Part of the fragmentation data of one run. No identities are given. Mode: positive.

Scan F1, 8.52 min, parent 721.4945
low [up to 4%] | 439.200 462.203 599.505 620.480 622.498 719.458
mid [4 to 15%] | 496.267 552.334 601.516 602.519 608.395 621.483 623.502 624.505 664.458 686.438
high [15 to 50%] | 495.261 551.327 607.387 663.454 718.451
top [over 50%] | 685.438

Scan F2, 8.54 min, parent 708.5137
low [up to 4%] | 133.998 176.045 179.011 383.132 440.195 706.525
mid [4 to 15%] | 439.201 497.269 553.337 609.397 665.465 708.510
high [15 to 50%] | 496.268 552.330 608.396 664.460
top [over 50%] | 495.263 551.326 607.391 663.454

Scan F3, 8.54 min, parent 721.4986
mid [4 to 15%] | 120.940 461.205 496.267 551.330 552.332 598.488 599.500 602.530 607.392 608.395 621.484 622.489 624.505 663.450 664.453 686.440 719.457
high [15 to 50%] | 495.264 601.518 623.500 718.446
top [over 50%] | 685.439

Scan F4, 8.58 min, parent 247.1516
mid [4 to 15%] | 83.030 107.035 136.960 179.008
high [15 to 50%] | 148.065
top [over 50%] | 124.062

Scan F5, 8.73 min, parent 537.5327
low [up to 4%] | 176.045 537.535
mid [4 to 15%] | 300.297
high [15 to 50%] | 281.282 283.270 299.294
top [over 50%] | 282.267

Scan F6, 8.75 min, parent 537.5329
low [up to 4%] | 176.045 284.276 311.283 535.331 537.534
mid [4 to 15%] | 184.960 281.283 300.301
high [15 to 50%] | 283.269 299.294
top [over 50%] | 282.266

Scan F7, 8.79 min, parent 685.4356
low [up to 4%] | 172.015 191.086 319.293 338.043 559.501 619.528 649.631
mid [4 to 15%] | 133.995 162.028 176.043 184.959 264.255 265.250 283.269 300.280 620.525 648.626 667.657
high [15 to 50%] | 282.267 666.639
top [over 50%] | 683.437 685.439

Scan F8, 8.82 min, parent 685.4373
low [up to 4%] | 90.949 210.979 226.937 429.091 649.645 650.643
mid [4 to 15%] | 176.045 265.247 283.272 384.374 619.525 648.633 668.649 683.544 683.633
high [15 to 50%] | 264.257 282.267 300.277 666.644 667.645
top [over 50%] | 683.437 685.438

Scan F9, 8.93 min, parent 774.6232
low [up to 4%] | 176.049 226.935 437.193 709.651 728.615 729.618 739.428 740.433
mid [4 to 15%] | 708.641 771.487
top [over 50%] | 706.633 707.636

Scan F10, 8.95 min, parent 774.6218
low [up to 4%] | 772.500
mid [4 to 15%] | 708.640 728.609 739.432 771.487
top [over 50%] | 706.634 707.638

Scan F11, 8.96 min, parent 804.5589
mid [4 to 15%] | 86.068 176.049 461.201 623.494 717.441 718.461 732.644 734.656 743.468 765.448 802.580
high [15 to 50%] | 599.504 600.505 622.490 733.658 746.482 761.414 763.425
top [over 50%] | 146.961 621.483 745.484 804.555

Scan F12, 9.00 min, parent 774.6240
low [up to 4%] | 176.046 709.646 728.613
mid [4 to 15%] | 708.638 771.497
high [15 to 50%] | 707.638
top [over 50%] | 706.633

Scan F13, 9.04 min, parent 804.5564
mid [4 to 15%] | 164.972 300.282 465.228 600.507 601.514 623.496 718.446 747.493 763.422 765.448 766.447 801.589
high [15 to 50%] | 86.067 599.501 717.451 746.479 761.408
top [over 50%] | 146.960 621.484 622.490 745.482 804.557

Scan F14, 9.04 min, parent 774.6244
low [up to 4%] | 146.959 162.031 176.045 437.191 709.648 729.620 740.430
mid [4 to 15%] | 708.638 728.608 739.427 771.483 772.500
high [15 to 50%] | 707.638
top [over 50%] | 706.636

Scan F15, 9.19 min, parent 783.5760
low [up to 4%] | 598.491 695.463 783.576
mid [4 to 15%] | 120.941 185.056 575.503 576.505 597.485
top [over 50%] | 184.054 207.981

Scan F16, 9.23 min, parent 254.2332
low [up to 4%] | 69.039 86.069
mid [4 to 15%] | 83.055 84.060 95.059 100.086 114.104 124.014 128.117 135.089 142.135 156.152 184.960 193.177 210.204 213.222 254.235
top [over 50%] | 212.219

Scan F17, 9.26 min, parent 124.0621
mid [4 to 15%] | 77.006 78.006 79.023 80.020 105.043 106.035 108.032 122.072
high [15 to 50%] | 83.031 107.033
top [over 50%] | 124.062

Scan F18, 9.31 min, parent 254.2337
mid [4 to 15%] | 83.057 97.074 100.085 104.080 115.939 123.098 128.117 172.069 193.173 210.203 211.239
high [15 to 50%] | 213.221 254.231
top [over 50%] | 212.219

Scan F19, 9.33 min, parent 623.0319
mid [4 to 15%] | 331.943 351.952 373.955 413.970 415.966 455.982 457.975 541.006
high [15 to 50%] | 393.963 475.989 477.985 558.013
top [over 50%] | 540.003 623.032

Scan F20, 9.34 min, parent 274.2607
mid [4 to 15%] | 88.049 91.028 100.053 105.043 107.068 115.938 191.065 204.076 218.098 230.233 254.235 256.250
top [over 50%] | 274.261

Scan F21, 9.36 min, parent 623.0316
mid [4 to 15%] | 269.923 289.931 331.944 351.952 413.968 415.966 457.978 541.006
high [15 to 50%] | 393.964 455.983 475.988 477.987 558.016
top [over 50%] | 540.003 623.031

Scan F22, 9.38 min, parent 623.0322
low [up to 4%] | 290.915 373.958 559.019
mid [4 to 15%] | 289.931 331.943 333.943 351.949 395.958 413.970 415.964 455.982 541.007
high [15 to 50%] | 393.965 475.989 477.985 558.013
top [over 50%] | 540.004 623.032

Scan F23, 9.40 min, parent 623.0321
mid [4 to 15%] | 269.924 289.929 331.943 351.950 353.948 413.970 415.966 455.982 541.007
high [15 to 50%] | 393.962 475.989 477.985 558.015
top [over 50%] | 540.005 623.032

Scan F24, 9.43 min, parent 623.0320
low [up to 4%] | 269.923
mid [4 to 15%] | 289.930 329.949 331.943 351.952 353.946 413.970 415.967 457.980 541.008
high [15 to 50%] | 393.963 455.982 475.989 477.985 558.015
top [over 50%] | 540.004 623.032

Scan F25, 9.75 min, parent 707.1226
mid [4 to 15%] | 646.009 674.609
high [15 to 50%] | 86.068 622.028 645.015
top [over 50%] | 644.009

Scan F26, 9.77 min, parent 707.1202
mid [4 to 15%] | 477.960 645.022
high [15 to 50%] | 86.067 622.029
top [over 50%] | 644.008

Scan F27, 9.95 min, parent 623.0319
mid [4 to 15%] | 125.968 269.922 289.931 331.943 351.950 353.946 413.970 457.980 541.006 559.019
high [15 to 50%] | 393.963 415.965 455.982 475.991 477.985 558.014
top [over 50%] | 540.004 623.032

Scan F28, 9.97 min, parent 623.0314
mid [4 to 15%] | 269.923 287.935 289.931 291.926 331.945 351.951 353.946 413.971 415.967 457.976 478.986 541.007
high [15 to 50%] | 393.964 455.983 475.990 477.986 558.016
top [over 50%] | 540.003 623.031

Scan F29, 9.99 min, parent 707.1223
mid [4 to 15%] | 133.995
high [15 to 50%] | 86.067 622.029 645.011
top [over 50%] | 644.013

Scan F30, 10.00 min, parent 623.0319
mid [4 to 15%] | 289.932 290.915 331.942 351.951 353.945 373.956 395.963 413.973 415.966 457.978 478.983 541.006
high [15 to 50%] | 393.964 455.983 475.989 477.985 558.015
top [over 50%] | 540.004 623.031

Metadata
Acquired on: impact HD
Run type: pooled QC
Study: Mount Pisgah Mushrooms 2019 Samples
Accession: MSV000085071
